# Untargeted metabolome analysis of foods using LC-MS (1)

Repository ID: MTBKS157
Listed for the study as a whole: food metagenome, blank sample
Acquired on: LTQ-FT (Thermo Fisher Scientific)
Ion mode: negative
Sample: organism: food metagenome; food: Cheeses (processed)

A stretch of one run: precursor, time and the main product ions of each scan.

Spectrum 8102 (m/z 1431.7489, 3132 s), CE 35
[1258.7240, 9], [1369.5574, 3], [1387.6498, 100]

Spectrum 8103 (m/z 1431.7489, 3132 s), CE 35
[1258.6868, 10], [1302.6370, 2], [1369.6143, 4], [1387.6733, 100], [1388.7567, 8]

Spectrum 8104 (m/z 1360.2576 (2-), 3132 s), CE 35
[1316.1992, 35], [1338.1455, 100]

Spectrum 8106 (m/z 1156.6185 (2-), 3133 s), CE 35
[1112.6055, 49], [1134.5326, 100], [1992.1288, 5]

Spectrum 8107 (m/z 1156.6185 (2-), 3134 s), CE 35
[1112.6477, 18], [1113.2531, 22], [1134.8970, 100]

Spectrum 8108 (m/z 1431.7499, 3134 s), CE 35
[1258.6526, 10], [1302.7278, 2], [1369.6980, 5], [1387.6794, 100]

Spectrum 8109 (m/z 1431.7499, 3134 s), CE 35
[1258.6733, 9], [1369.6742, 4], [1387.6770, 100], [1388.8062, 11]

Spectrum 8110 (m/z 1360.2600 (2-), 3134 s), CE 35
[1316.5194, 33], [1338.4136, 100]

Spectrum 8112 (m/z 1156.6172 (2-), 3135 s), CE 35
[1112.6470, 48], [1134.5400, 100]

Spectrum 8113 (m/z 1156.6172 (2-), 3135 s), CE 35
[1112.8960, 39], [1134.8495, 100]

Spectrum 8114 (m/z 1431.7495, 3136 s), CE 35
[1258.6738, 11], [1369.5732, 5], [1387.6304, 100]

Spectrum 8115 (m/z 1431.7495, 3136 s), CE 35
[1258.6481, 10], [1259.7773, 2], [1302.5691, 2], [1369.6293, 3], [1387.6509, 100], [1388.6516, 19]

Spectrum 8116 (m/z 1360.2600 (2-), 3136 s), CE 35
[1315.9453, 2], [1316.5461, 36], [1337.7837, 3], [1338.4376, 100]

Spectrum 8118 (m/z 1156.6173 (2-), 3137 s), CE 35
[1112.9312, 37], [1134.8524, 100]

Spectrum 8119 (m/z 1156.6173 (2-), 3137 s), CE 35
[1113.3699, 52], [1135.0841, 100], [1135.7458, 44]

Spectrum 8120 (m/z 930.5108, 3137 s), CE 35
[310.1965, 4], [328.2344, 11], [340.2506, 2], [357.2181, 4], [425.3203, 6], [458.2770, 4], [461.4481, 17], [485.3827, 8], [538.3755, 13], [556.3842, 100], [571.5583, 3], [572.4831, 22], [589.4968, 41], [658.4667, 5], [702.4702, 32], [703.4835, 6], [755.6064, 2], [799.5865, 8], [912.5391, 60], [913.5640, 2]

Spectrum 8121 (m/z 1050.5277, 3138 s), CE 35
[374.3002, 15], [489.3592, 5], [656.6556, 3], [674.3754, 16], [715.4099, 4], [733.4277, 17], [803.6056, 2], [804.4871, 2], [841.4828, 6], [885.3704, 16], [988.4705, 6], [1032.4661, 100]

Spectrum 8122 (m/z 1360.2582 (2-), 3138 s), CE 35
[1316.4813, 37], [1338.4037, 100]

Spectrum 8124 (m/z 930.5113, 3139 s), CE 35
[310.2530, 5], [328.2333, 11], [340.3409, 4], [357.3501, 5], [425.3657, 6], [458.3978, 3], [461.3619, 17], [485.3840, 7], [538.4236, 17], [539.3583, 2], [556.3815, 100], [557.4758, 2], [572.3267, 24], [589.4235, 32], [658.3845, 8], [702.5268, 31], [703.5981, 6], [755.5592, 3], [799.5491, 8], [912.5312, 70], [913.6313, 5]

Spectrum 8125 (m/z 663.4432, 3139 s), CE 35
[209.2087, 9], [226.2021, 3], [296.2304, 10], [322.2121, 20], [339.3625, 38], [340.2980, 100], [375.2925, 4], [405.3915, 4], [436.4095, 6], [453.4513, 19], [488.5444, 12], [532.4576, 72], [550.5247, 11], [645.5486, 15]

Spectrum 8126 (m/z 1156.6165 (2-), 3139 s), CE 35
[1113.3369, 39], [1135.3099, 100]

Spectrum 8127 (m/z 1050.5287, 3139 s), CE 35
[330.2293, 2], [374.1268, 19], [489.3153, 7], [544.4683, 2], [560.4669, 5], [656.4061, 2], [674.4171, 27], [715.4531, 7], [733.4066, 21], [774.5699, 3], [803.2311, 2], [804.7159, 3], [841.5035, 7], [885.4768, 24], [988.5564, 5], [1032.5012, 100], [1033.1755, 2]

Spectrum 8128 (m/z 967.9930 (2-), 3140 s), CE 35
[374.3626, 4], [789.4333, 6], [790.2785, 6], [817.2263, 2], [829.6943, 16], [838.0099, 42], [838.6740, 43], [845.2277, 6], [881.1007, 2], [885.5387, 3], [893.2759, 9], [902.2571, 100], [903.1625, 3], [911.2933, 7], [947.2592, 4], [950.3334, 5], [951.1116, 4], [1543.7426, 4], [1544.7076, 2], [1579.7780, 3]

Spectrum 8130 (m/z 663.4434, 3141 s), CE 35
[192.1303, 3], [209.1229, 10], [226.2096, 4], [278.2908, 4], [296.3367, 14], [322.2686, 23], [339.2944, 54], [340.4110, 100], [385.4426, 3], [436.4355, 7], [453.3944, 17], [488.4134, 17], [532.3731, 83], [550.4503, 19], [619.6399, 2], [645.5358, 13]

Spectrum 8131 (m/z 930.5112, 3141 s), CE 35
[310.2742, 6], [328.2292, 11], [340.1700, 5], [357.2581, 3], [390.2672, 2], [425.3693, 4], [458.3416, 5], [461.4534, 18], [485.3265, 7], [538.4196, 19], [556.3859, 100], [557.3741, 3], [572.4884, 18], [589.4114, 32], [658.4458, 7], [702.4953, 34], [703.4684, 6], [755.5828, 2], [799.5716, 6], [912.5083, 63], [913.5668, 5]

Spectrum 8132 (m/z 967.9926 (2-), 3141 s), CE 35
[374.2974, 5], [789.7809, 12], [808.9481, 2], [817.0942, 2], [829.4249, 11], [830.1024, 9], [838.1991, 75], [839.1061, 6], [845.2031, 5], [892.9730, 6], [893.6543, 8], [902.2838, 100], [911.1902, 9], [923.6299, 2], [947.3740, 3], [950.3860, 6], [951.2324, 6], [1543.8427, 3], [1544.8013, 3], [1579.7028, 2], [1580.8317, 2]

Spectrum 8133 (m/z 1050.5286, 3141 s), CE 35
[374.3167, 19], [489.2679, 10], [560.4457, 2], [656.3781, 2], [674.4213, 16], [675.4980, 3], [715.3708, 5], [733.4333, 17], [774.4841, 3], [803.5411, 4], [804.5624, 3], [841.4502, 9], [885.3608, 17], [933.5968, 2], [988.6639, 8], [1032.4993, 100]

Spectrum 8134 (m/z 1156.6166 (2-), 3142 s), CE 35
[1113.3345, 40], [1135.2732, 100], [1989.6964, 3]

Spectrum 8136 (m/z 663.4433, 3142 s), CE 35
[209.1181, 13], [226.2503, 4], [278.2987, 2], [304.3636, 2], [322.2910, 19], [339.3403, 53], [340.3725, 100], [385.4174, 2], [405.4660, 5], [436.2567, 7], [453.4046, 20], [488.4576, 16], [532.4848, 82], [550.5190, 15], [645.5915, 17]

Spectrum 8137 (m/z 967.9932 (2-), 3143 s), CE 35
[374.2193, 3], [789.7236, 10], [829.0789, 3], [829.7278, 16], [838.2382, 76], [839.1498, 4], [845.3387, 6], [881.1241, 2], [893.0120, 5], [893.6547, 6], [902.2852, 100], [911.2604, 8], [923.6085, 4], [947.2634, 4], [950.2841, 3], [951.0432, 5], [1543.7301, 4], [1544.8324, 2]

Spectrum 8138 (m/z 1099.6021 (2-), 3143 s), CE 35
[1055.8176, 38], [1077.7468, 100]

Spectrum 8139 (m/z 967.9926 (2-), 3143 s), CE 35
[374.3261, 5], [789.5471, 10], [790.2354, 3], [807.9993, 3], [820.5665, 2], [829.4397, 20], [830.2174, 5], [838.1223, 85], [845.0464, 9], [881.1669, 2], [885.6680, 2], [893.2843, 16], [902.1627, 100], [911.0841, 6], [923.6690, 7], [941.5485, 3], [947.2607, 5], [950.3960, 5], [951.0862, 6], [1543.6315, 5], [1579.8629, 3], [1676.8073, 2]

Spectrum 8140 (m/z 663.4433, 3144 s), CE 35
[209.1072, 9], [226.1570, 3], [296.3587, 11], [297.3496, 3], [322.2128, 17], [323.2388, 4], [339.3255, 49], [340.3107, 100], [341.2638, 23], [385.3458, 3], [418.3994, 2], [436.3664, 6], [453.3933, 19], [454.3602, 5], [488.4496, 9], [489.5046, 4], [532.3763, 77], [533.4686, 28], [550.5596, 16], [551.5439, 5], [645.4984, 15], [646.5745, 5]

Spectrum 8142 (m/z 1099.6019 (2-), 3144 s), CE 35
[1055.8301, 38], [1077.7773, 100]

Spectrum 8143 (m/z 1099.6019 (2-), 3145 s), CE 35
[1054.9727, 5], [1055.6995, 41], [1077.5720, 100], [1078.1986, 2], [1933.7303, 3], [1998.0652, 5]

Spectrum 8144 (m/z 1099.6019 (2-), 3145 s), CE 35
[1055.6311, 11], [1056.2573, 24], [1077.3499, 7], [1078.0178, 100], [1977.6257, 3]

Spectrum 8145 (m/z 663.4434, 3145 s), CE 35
[209.1495, 11], [226.2149, 3], [227.2852, 3], [278.3383, 3], [296.3174, 12], [322.3559, 17], [323.2746, 4], [339.3064, 47], [340.2860, 100], [341.3982, 21], [405.3564, 3], [418.4236, 3], [436.3282, 6], [453.3742, 21], [454.5026, 4], [488.4327, 10], [532.3762, 68], [533.4879, 18], [550.4277, 15], [551.4279, 5], [645.5090, 15], [646.5024, 5]

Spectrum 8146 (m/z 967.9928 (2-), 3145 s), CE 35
[374.2541, 6], [789.4405, 7], [790.1245, 4], [817.2182, 2], [829.3799, 14], [830.1259, 4], [838.1507, 86], [845.0175, 5], [845.6415, 3], [871.6496, 2], [881.2480, 3], [893.2878, 16], [902.2021, 100], [911.1074, 6], [923.5381, 13], [946.9791, 3], [949.9949, 3], [950.7669, 9], [1543.6626, 5], [1544.6692, 2], [1579.8812, 4], [1676.8624, 2]

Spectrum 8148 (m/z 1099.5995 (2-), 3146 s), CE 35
[1055.7910, 37], [1077.7441, 100]

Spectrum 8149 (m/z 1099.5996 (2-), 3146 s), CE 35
[1055.5886, 45], [1077.5486, 100]

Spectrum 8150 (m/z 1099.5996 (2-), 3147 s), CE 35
[1055.9547, 30], [1056.7544, 2], [1077.9055, 100]

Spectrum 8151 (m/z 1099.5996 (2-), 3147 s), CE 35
[1056.0981, 11], [1056.7308, 23], [1077.8296, 11], [1078.5811, 100]

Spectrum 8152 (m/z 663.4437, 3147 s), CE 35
[209.1526, 9], [226.1734, 5], [278.2516, 3], [296.2957, 13], [321.3452, 3], [322.2696, 23], [323.2986, 3], [339.3086, 46], [340.3023, 100], [341.2833, 17], [405.3936, 4], [436.4488, 6], [453.3531, 21], [454.4414, 3], [488.4121, 10], [489.5176, 5], [532.4156, 75], [533.4672, 18], [550.4581, 15], [551.3834, 4], [645.5301, 17], [646.6950, 4]

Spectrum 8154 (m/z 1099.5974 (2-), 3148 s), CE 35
[972.6276, 2], [1055.6165, 44], [1077.5820, 100]

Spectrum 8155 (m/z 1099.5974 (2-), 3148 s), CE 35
[1055.6584, 13], [1056.2739, 16], [1077.8896, 100]

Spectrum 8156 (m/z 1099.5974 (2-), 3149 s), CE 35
[1056.3947, 29], [1078.3616, 100]

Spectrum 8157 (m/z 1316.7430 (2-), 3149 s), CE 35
[1272.6720, 36], [1294.6414, 100]

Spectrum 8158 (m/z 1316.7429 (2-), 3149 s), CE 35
[1272.9917, 36], [1294.9185, 100]

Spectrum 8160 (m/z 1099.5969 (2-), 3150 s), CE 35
[1056.4197, 53], [1078.0430, 71], [1078.6805, 100]

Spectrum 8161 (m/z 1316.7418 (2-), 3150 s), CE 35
[1272.7478, 40], [1294.6827, 100], [1991.0326, 21]

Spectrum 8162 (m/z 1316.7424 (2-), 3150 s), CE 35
[1273.0281, 37], [1294.9441, 100]

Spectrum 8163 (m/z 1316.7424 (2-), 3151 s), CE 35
[715.4726, 6], [932.6261, 3], [950.4822, 10], [1062.7502, 3], [1095.3300, 54], [1104.2146, 31], [1135.9707, 3], [1150.7365, 8], [1225.1222, 4], [1253.7312, 4], [1270.9702, 5], [1271.8123, 19], [1272.7516, 28], [1286.7963, 4], [1294.7430, 100], [1297.6058, 13], [1298.6592, 11], [1948.6420, 3], [1980.6715, 6], [1981.5966, 4], [1989.2365, 20], [1997.6998, 4]

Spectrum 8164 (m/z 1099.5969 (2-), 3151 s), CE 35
[1056.6099, 4], [1057.2246, 27], [1079.0928, 100]

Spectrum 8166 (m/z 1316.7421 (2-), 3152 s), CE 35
[1272.7488, 38], [1294.6808, 100]

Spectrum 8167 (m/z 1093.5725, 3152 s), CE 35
[406.2066, 4], [457.2383, 3], [475.3596, 19], [485.2921, 23], [492.4716, 5], [553.4854, 10], [556.3949, 5], [571.3396, 4], [572.4879, 4], [580.5331, 3], [624.4153, 55], [685.5229, 6], [703.5010, 100], [734.6832, 4], [735.5942, 42], [752.4216, 58], [771.5774, 4], [816.5242, 4], [865.5970, 26], [875.5002, 3], [962.6608, 4], [1075.5945, 52]

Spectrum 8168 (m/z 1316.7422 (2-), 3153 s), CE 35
[1273.0320, 38], [1294.3564, 3], [1294.9810, 100]

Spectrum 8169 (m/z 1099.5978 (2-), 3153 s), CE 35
[1057.1846, 34], [1079.1171, 100]

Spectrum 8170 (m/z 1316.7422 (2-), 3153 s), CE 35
[1095.2122, 8], [1104.0643, 6], [1272.7086, 56], [1294.7285, 100], [1298.9078, 3], [1993.0281, 29]

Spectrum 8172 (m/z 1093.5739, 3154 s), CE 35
[457.3630, 3], [467.3204, 3], [475.3077, 19], [485.4226, 25], [492.5400, 3], [553.3201, 13], [556.2867, 8], [571.4770, 4], [572.5300, 5], [624.4838, 67], [685.4642, 6], [703.4092, 100], [734.9000, 7], [735.5076, 35], [752.4681, 48], [771.4868, 5], [816.5476, 3], [865.5746, 28], [868.5034, 6], [962.6696, 6], [1049.6586, 3], [1075.5625, 52]

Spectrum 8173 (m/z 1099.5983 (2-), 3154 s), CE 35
[1057.1357, 31], [1079.0795, 100]

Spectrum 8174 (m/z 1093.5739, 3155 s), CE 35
[475.3148, 19], [476.5114, 7], [485.3682, 24], [486.4054, 8], [553.4763, 12], [556.3545, 7], [624.4146, 60], [625.4169, 23], [685.3708, 6], [703.4403, 100], [704.5127, 37], [734.6606, 6], [735.4791, 32], [736.5471, 15], [752.4678, 51], [753.4722, 22], [816.5302, 5], [865.4915, 31], [866.6907, 14], [962.6078, 6], [1075.5673, 34], [1076.6987, 27]

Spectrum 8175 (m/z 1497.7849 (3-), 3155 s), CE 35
[1243.2067, 8], [1279.4988, 8], [1281.8035, 11], [1305.1581, 14], [1321.9080, 18], [1323.8246, 37], [1348.7981, 15], [1349.5579, 8], [1367.7529, 11], [1373.3009, 19], [1393.4211, 10], [1399.8325, 15], [1417.5286, 100], [1445.1718, 8], [1453.9823, 25], [1462.5809, 18], [1475.5134, 40], [1479.4845, 57], [1480.5065, 9], [1927.9181, 9], [1940.2122, 8], [1988.0802, 7]

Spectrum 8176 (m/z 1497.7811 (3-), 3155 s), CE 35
[726.3063, 9], [751.7169, 16], [829.6700, 13], [862.4529, 7], [890.5645, 12], [1265.5083, 6], [1323.8345, 19], [1373.9736, 9], [1399.7944, 9], [1413.3260, 13], [1417.1235, 12], [1418.0209, 33], [1454.2136, 40], [1461.1731, 13], [1476.4128, 100], [1480.0468, 20], [1695.2795, 13], [1931.9373, 6], [1935.2429, 11], [1967.5077, 9], [1971.8851, 37], [1987.2634, 15]
